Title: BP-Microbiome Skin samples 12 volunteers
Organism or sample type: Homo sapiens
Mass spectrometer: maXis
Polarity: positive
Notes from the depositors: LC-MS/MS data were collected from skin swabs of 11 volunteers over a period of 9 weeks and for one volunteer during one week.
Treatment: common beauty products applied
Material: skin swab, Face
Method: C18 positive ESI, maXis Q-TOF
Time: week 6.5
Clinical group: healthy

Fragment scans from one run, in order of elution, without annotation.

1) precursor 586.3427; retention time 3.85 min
Top (>60%): [586.3437 217.1112]
High (25-60%): [514.2997 116.1193 303.1020 426.1547 527.2103 218.0834 384.1266 250.0795 567.2481 151.0973 552.2637 584.3577 203.0678 158.9629 532.3121 544.1833 155.0745 343.1779 393.1361 265.0894 378.9505 268.1666 327.2013 392.1356 408.9522 290.0895]

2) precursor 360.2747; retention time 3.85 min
Top (>60%): [360.2772]
High (25-60%): [163.0759 327.2157 105.0393 265.1023 122.0257 209.1093 295.1632 239.1022 281.1828 99.0476 201.9928 121.1008 143.1101 157.0538 162.0202 232.0723 131.0838 189.0221 283.1833 161.0980 161.1308 172.1068 221.1561 307.0255 85.0270 139.0700 241.1076]

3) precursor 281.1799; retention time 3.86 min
Top (>60%): [122.0267]
High (25-60%): [262.1861 131.0860 240.8854 91.0566 101.0579 209.0978 175.0770 243.1770 162.0228 123.0798 185.0447 101.0979 267.1682 220.9404 166.1838 169.1207 166.2171]
Mid (5-25%): [166.9664 166.0839 181.1229 263.0832]

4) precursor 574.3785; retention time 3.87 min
Top (>60%): [574.3812]
Mid (5-25%): [89.0587 572.2682 103.0741 129.0945 106.0276 486.1140 147.0998 161.1181 387.2301 193.1605 176.0990 570.2954 301.1771 343.1188 173.1123 459.1145 162.0682 330.2106 455.2677 470.2174 133.0909 503.1439 191.1274 555.2527 434.2359 571.3079 130.0977]

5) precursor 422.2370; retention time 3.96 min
Top (>60%): [387.2007]
High (25-60%): [245.1465 123.0821 228.1344 385.2192 110.0715 319.1143 422.2402 167.1129 386.2366 151.1145 151.0778 199.0968 222.0854 231.1153 191.1380 305.1301 95.0838 185.1339 125.0972 161.0955 272.1858 170.0553 247.0769 189.1154 207.0589 212.8370 201.1038]

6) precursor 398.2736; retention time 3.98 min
Top (>60%): [398.2750]
High (25-60%): [104.0838 211.1668 247.0612 151.1144 99.0436 357.1117 173.0862 304.7029 103.0763 161.0979 157.0861 168.1346 168.1758 261.1392 227.1622 379.2384 283.1732 192.9258 203.0734 307.1961 361.2560 159.9067 191.1241 347.1777 379.1826 295.1973 173.1123]

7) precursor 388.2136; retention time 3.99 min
Top (>60%): [388.2102]
High (25-60%): [107.0859 342.2110]
Mid (5-25%): [250.1832 149.0939 121.1095 298.9182 245.1370 209.1187 267.1951 335.2220 193.1522 333.2521 372.2318 231.1737 111.0769 207.1447 104.0798 155.1561 161.1358 283.1699 372.1547 373.2217 135.0762 171.1042 255.0108 304.0405 308.2178]

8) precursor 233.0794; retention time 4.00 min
Top (>60%): [217.1396]
High (25-60%): [233.0824 222.0972 155.0720]
Mid (5-25%): [221.0142]

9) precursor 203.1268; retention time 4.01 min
Top (>60%): [203.1303]
High (25-60%): [125.0978 181.0881 97.1006 184.1075 157.0886 180.0223 187.9931 126.0997]
Mid (5-25%): [157.1210 93.0861 153.0954 143.9937 186.1198]

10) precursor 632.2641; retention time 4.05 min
Top (>60%): [417.1496 158.0793]
High (25-60%): [194.1177 137.0612 147.0489 543.3071 167.1051 355.2059 376.1962 195.0633 597.3034 362.9545 513.2361 516.1496 569.3521 177.1108 309.2063 599.0878 192.0735 262.0877 359.0980 541.3210 567.3427 265.1184 614.3257 630.4133 249.1780 272.0840]

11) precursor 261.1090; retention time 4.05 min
Top (>60%): [261.1123]
Mid (5-25%): [162.0151 216.1355 243.1088 125.0594 244.0799 225.0488 97.0634 106.0379]
Low (<5%): [206.1131]

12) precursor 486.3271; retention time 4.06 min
Top (>60%): [486.3303]
High (25-60%): [241.1075 103.0766 283.1531 104.0778 227.1143 147.1031 436.2765 125.0594 150.0533 171.1146 155.1066 425.1497 426.2161 161.1156 435.2349 439.1713 311.1950 133.0851 431.1924 484.2292 137.0589 223.1353 389.1141 447.1855 207.1332 450.2553 369.1541]

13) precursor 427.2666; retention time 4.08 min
Top (>60%): [427.2686 425.2737 209.1668]
High (25-60%): [123.0799 281.1630 103.0763 179.1060 251.1401 209.1150 352.9578 395.1873 291.1231 326.8993 391.2005 396.1138 133.0851 275.1356 113.0995 163.1076 375.2522 382.2509 399.0351 89.0561 358.0704 147.1092 312.2375 219.1946 316.1842]

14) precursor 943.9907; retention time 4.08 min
Top (>60%): [943.9939 694.4698]
High (25-60%): [591.2604 277.1508 355.0898 851.2260 403.1518 846.9105 901.2576 180.1104 387.1912 163.0721 444.2603 416.1434 475.1924 565.1715 856.2678 937.9935 161.0576 412.2110 488.1281 459.1659 629.2414 940.6439 942.3030 210.0561 279.2363 329.1063]

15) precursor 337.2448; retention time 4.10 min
Top (>60%): [279.2434 234.1890 212.2017 202.0889 147.1188 177.1109]
High (25-60%): [173.1202 193.0473 226.1029 296.3257 259.1674 126.0551 191.1407 211.9389 320.1877 223.0968 235.1899 244.9100]
Mid (5-25%): [317.2633]

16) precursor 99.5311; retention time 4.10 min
Top (>60%): [99.5310 88.0244]

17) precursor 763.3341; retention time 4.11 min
Top (>60%): [763.3411]
High (25-60%): [337.2452 191.0748 305.1752 107.0516 608.1564 236.0871 395.1292 304.1585 393.1756 426.1506 179.0661 519.1349 347.1815 530.2273 315.2729 389.1260 618.1851 265.9219 194.1316 279.0818 333.1325 389.1809 716.8866 175.0349 693.7104 725.3478 300.8772]

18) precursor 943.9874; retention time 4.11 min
Top (>60%): [943.9963]
High (25-60%): [193.1053 506.3063 330.2000 272.1563 304.1031 408.2089 383.0014 181.0427 925.8260 385.1169 513.3039 643.2111 403.3514 560.3190 421.2542 887.3940 339.1096 408.1647 803.6879 158.0919 209.0719 489.2048 469.2052 596.2207 631.2927 348.1008 432.1467]

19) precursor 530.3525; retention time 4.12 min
Top (>60%): [530.3525]
High (25-60%): [124.0832 103.0742]
Mid (5-25%): [147.0966 329.2506 118.0898 250.1455 369.1351 115.0742 412.6995 215.1430 348.1823 513.4570 120.0900 304.0822 354.2026 175.1138 99.0397 249.1028 129.0885 167.1051 157.1086 467.2522 275.1587 496.2873 232.9211 515.3010 235.1533]

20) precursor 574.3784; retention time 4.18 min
Top (>60%): [574.3829]
Mid (5-25%): [103.0806 147.1030 142.0941 155.0968 193.0916 278.1777 494.3230 243.1492 252.0767 262.1169 89.0584 486.3291 117.0887 332.2043 463.1790 235.1503 265.1380 277.1773 531.1341 219.1770 215.0673 263.1027 477.3314 141.0982 305.1683 217.0953 271.2015]

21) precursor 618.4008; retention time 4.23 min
Top (>60%): [618.4040]
High (25-60%): [166.8893 246.7364 443.1925 89.0625 103.0703 547.2996]
Mid (5-25%): [273.0950 123.0402 505.2914 217.1509 584.3105 380.1589 159.1158 265.1639 325.0939 261.1040 133.0880 236.1054 378.2233 589.3091 222.0884 235.0954 233.1153 585.2624 177.1109 380.9733 519.1530]

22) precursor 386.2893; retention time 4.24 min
Top (>60%): [386.2880]
Mid (5-25%): [231.0982 133.0989 271.1601 325.1512 123.1217 175.0743 251.1148 95.0851 207.1504 109.0996 125.0972 179.1778 189.1669 349.2014 211.0715 225.1055 85.0309 167.0332 102.0897 201.1066 245.0624 291.1672 125.0261 137.0984 317.2243 123.0798 207.1762]

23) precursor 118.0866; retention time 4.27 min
Top (>60%): [118.0871]
High (25-60%): [99.0081]

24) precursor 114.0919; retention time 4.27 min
Top (>60%): [114.0910]
Mid (5-25%): [114.1165 113.0361]

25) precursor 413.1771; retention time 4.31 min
Top (>60%): [413.1780]
High (25-60%): [295.2418 179.1432 317.1747 375.1636 225.1055 193.1578 183.1027 124.9883 187.1164 213.1067 411.2307 277.2136]
Mid (5-25%): [251.1653 354.9699 361.2372 165.0863 279.1665 384.1460 394.2682 269.0333 293.1584 211.0946 337.9866 399.1185 297.1749 388.2167 211.1899]

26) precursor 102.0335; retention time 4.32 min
Top (>60%): [88.0250]
High (25-60%): [90.5300 85.0288 99.5349]
Mid (5-25%): [88.0598]
Low (<5%): [95.4504]

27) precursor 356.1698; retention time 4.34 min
Top (>60%): [149.0583 173.0815]
Mid (5-25%): [211.0991 106.0359 105.0556 149.0954 339.1598 167.0743 337.1977 185.1150 336.2310 354.2625 301.1842 203.0792 203.0310 307.0952 171.1120 295.1428 293.1857 285.2142 354.2026 151.1071 294.2043 309.8954 312.9053 155.0671 321.1310 284.2113]

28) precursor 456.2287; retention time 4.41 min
Top (>60%): [239.1260]
Mid (5-25%): [456.2229 240.1279 267.2007 211.0908 437.2225 97.0673 91.0528 123.0821 275.1346 332.1608 125.0928 180.0410 216.0333 297.1578 408.2129 122.0389 157.0962 240.0905 355.1161 212.0894 189.0276 438.1555]
Low (<5%): [184.0751 194.0679 445.7029 177.0527 267.1168]

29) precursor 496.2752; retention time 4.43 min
Top (>60%): [391.1945 217.1088 125.0994 310.1614 195.1244 151.8730 410.2759]
High (25-60%): [102.0656 147.0393 177.1056 121.0636 285.0665 417.2200 173.0758 434.2552 138.0218 430.1612 475.1490 157.0887 493.3598 293.1278 477.2400 461.2513 263.1421 239.1238 341.0930 418.2330 493.3011]

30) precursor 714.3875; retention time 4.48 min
Top (>60%): [714.3881]
High (25-60%): [433.1965]
Mid (5-25%): [433.2511 712.2639 115.0828 426.7462 389.1872 711.3281 235.1352 133.0839 457.2301 479.7060 85.0674 409.2501 217.1059 317.0652 471.1866 542.1591 162.0710 323.1365 603.4023 133.1013 171.0992 445.1494 635.0548 183.1540 262.1304 478.2267]

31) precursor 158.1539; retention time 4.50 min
Top (>60%): [126.0419]

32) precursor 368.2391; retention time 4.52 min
Top (>60%): [368.2443]
High (25-60%): [99.0477 189.1233 133.1013 285.0969 227.1145 307.1476 293.2165 101.0620 215.1781 311.1918 259.2123 211.1323 233.1063 214.1180 233.1640 289.1864 131.0611 271.1669 313.2010 175.1034 104.0697]
Mid (5-25%): [331.1922 311.2163 181.0775 365.1358]

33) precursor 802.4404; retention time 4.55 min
Top (>60%): [261.1287 498.2556 692.7369]
High (25-60%): [164.0509 225.0936 785.4186 421.2280 457.2510 708.3480 217.1069 380.1162 524.1553 710.2009 415.7339 802.4358 329.1640 283.1532 359.0190 360.1839 723.0634 747.4380 721.2738 800.5068 180.0970 591.3474 697.3489 399.1344 738.2975]

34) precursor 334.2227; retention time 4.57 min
Top (>60%): [176.0647 316.1310 140.0704 149.0642 280.2303 175.0958 290.1199 150.0624 299.1803 319.1532 243.2142 131.0678]
High (25-60%): [143.1029 191.1049 157.0886 196.9168 332.2186 222.0468 165.0862 167.0691 308.3539 215.1837 265.2090]
Mid (5-25%): [300.2567 316.1593 181.2165]

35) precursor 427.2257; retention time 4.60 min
Top (>60%): [427.2240]
High (25-60%): [140.1481 390.2402 114.0888 160.1203 163.1506 140.0711 163.0389 286.1683 376.2153 95.0856 367.2009 391.2147 143.1005 227.1231 208.9510 288.1153 273.1473 411.1095 411.2426 375.2609 368.1348 293.1310 123.0820 307.2273 137.1007 242.1735 278.1409]

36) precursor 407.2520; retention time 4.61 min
Top (>60%): [139.0497 407.2520]
Mid (5-25%): [149.1026 154.1006 360.7877 335.1892 387.2575 180.9677 261.1874 247.0925 253.1381 124.0809 205.1182 197.2294 251.1305 249.0556 266.1390 362.0386 206.2244 405.2219 391.2109 255.2172 254.9601 223.2007 369.1465 390.2443 376.1229]

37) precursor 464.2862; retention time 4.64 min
Top (>60%): [429.2557 245.1387 227.1241 259.1502 104.0738]
High (25-60%): [241.1478 236.1788 257.0882 261.1523 199.1241 260.1637 429.1806 137.1078 250.1016 279.1102 213.8882 366.0556 446.2950 256.0915 382.9860 249.1060 410.2238 235.1321 107.0866 450.2725 192.0957 253.1383 377.2228]

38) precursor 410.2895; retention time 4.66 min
Top (>60%): [410.2871]
Mid (5-25%): [187.0758 189.1616 232.0513 151.1096 385.0585 149.0930 128.8380 99.0457 324.1521 176.0754 124.0877 144.1084 147.1189 101.0260 113.1122 145.1076 231.1716 255.1635 279.1103 161.0930 199.0876 195.1190 375.0522 375.2502 159.9294 329.2111 109.1059]

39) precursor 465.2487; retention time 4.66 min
Top (>60%): [133.0643 245.1404 297.1314]
High (25-60%): [370.1405 334.1639 361.1959 134.0686 326.3893 267.0936 433.2592 299.1523 132.9866 365.1966 429.2526 208.1446 331.1581 298.1354 305.1328 370.8139 250.1167 465.2534 412.1797 249.1457 290.1811 109.0976 141.0865 93.0670 165.0685]

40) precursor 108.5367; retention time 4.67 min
Top (>60%): [98.5127]
High (25-60%): [97.5184 108.5377 87.0034 89.5059]
Mid (5-25%): [88.0207]
Low (<5%): [86.5072]

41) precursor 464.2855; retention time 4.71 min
Top (>60%): [149.0621]
High (25-60%): [237.0749 149.0216 150.0582 89.0589 245.1405 447.2402 429.2512 227.1323 430.2546 345.1953 112.1164 133.0645 228.1251 405.2621 243.1027 342.1181 384.2162 171.1016 426.2573 267.1259 351.2307 233.1547 303.1539 303.8951 341.1053 438.8382 285.2176]

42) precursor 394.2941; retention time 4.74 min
Top (>60%): [394.2883 365.2763]
High (25-60%): [325.2338 306.7052 95.0876 249.1405 359.1848 178.0646 301.0428 133.1012 81.0689 195.0995]
Mid (5-25%): [343.2332 382.2899 376.1771 392.2774 275.2016 321.2023 208.1359 235.1259 392.2223 379.2370 364.2360 360.2594 354.0493 361.2336]

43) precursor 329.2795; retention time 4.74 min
Top (>60%): [329.2785 240.2329]
High (25-60%): [228.1852 181.8809 314.0598 307.1510 242.2418]
Mid (5-25%): [279.1932 135.0832 99.0437 145.0645 279.0603 327.2481 113.8704]

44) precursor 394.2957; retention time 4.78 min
Top (>60%): [394.2936]
Mid (5-25%): [291.1673 372.2431 93.0670 116.0787 104.0686 328.6846 238.0614 379.2486 147.0730 197.0815 185.0934 231.2040 253.1528 134.0846 163.1457 211.1755 335.2294 392.2538 227.1563 210.1541 375.2523 374.0595 107.0928 359.2075 149.1488 374.7672 267.0285]

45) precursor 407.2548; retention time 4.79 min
Top (>60%): [407.2521 139.0499]
High (25-60%): [405.2621 390.7041 123.1218 113.0622 211.1004]
Mid (5-25%): [171.0965 341.1261 227.1084 373.2640 344.3537 209.8948 215.1330 255.1729 215.0585 180.0490 259.1322 367.0832 374.2287 373.2295 358.2436 247.1176 385.7414 257.0435 365.2839 297.0790 401.0471]

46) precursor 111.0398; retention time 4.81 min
Top (>60%): [98.5122]
High (25-60%): [108.5356 97.0331 99.5290 108.5169 95.1400]
Mid (5-25%): [98.5576]

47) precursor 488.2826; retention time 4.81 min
Top (>60%): [227.1292 245.1360 454.2581]
High (25-60%): [283.1501 111.0476 470.2867 283.1707 165.0940 171.1303 453.3455 220.1433 365.0407 125.0928 163.1113 310.1755 385.1481 453.3581 348.3642 225.1056 295.1565 355.1274 427.3128 453.2496 269.1573]
Mid (5-25%): [138.0965 171.0965 190.1142 486.1976]

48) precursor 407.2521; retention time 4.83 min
Top (>60%): [407.2516]
High (25-60%): [374.0979 295.1087 167.1052 142.0918 378.1809 405.1701 348.0304 355.2136 379.1286 231.1466 295.1838 361.8421 392.1751]
Mid (5-25%): [193.1220 245.2648 139.0537 102.0958 364.8889 171.1017 401.1865 387.2148 309.8010 351.2420 283.1366 306.8932 405.2584 329.2507]

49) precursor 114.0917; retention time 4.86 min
Top (>60%): [114.0921]
Mid (5-25%): [91.5428]

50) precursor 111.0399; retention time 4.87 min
Top (>60%): [97.0282 91.0262]
High (25-60%): [79.0188 99.0199 100.0115 96.0106 86.9404]

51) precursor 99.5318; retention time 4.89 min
Top (>60%): [79.0201]
High (25-60%): [91.0281 99.5290 90.5262]
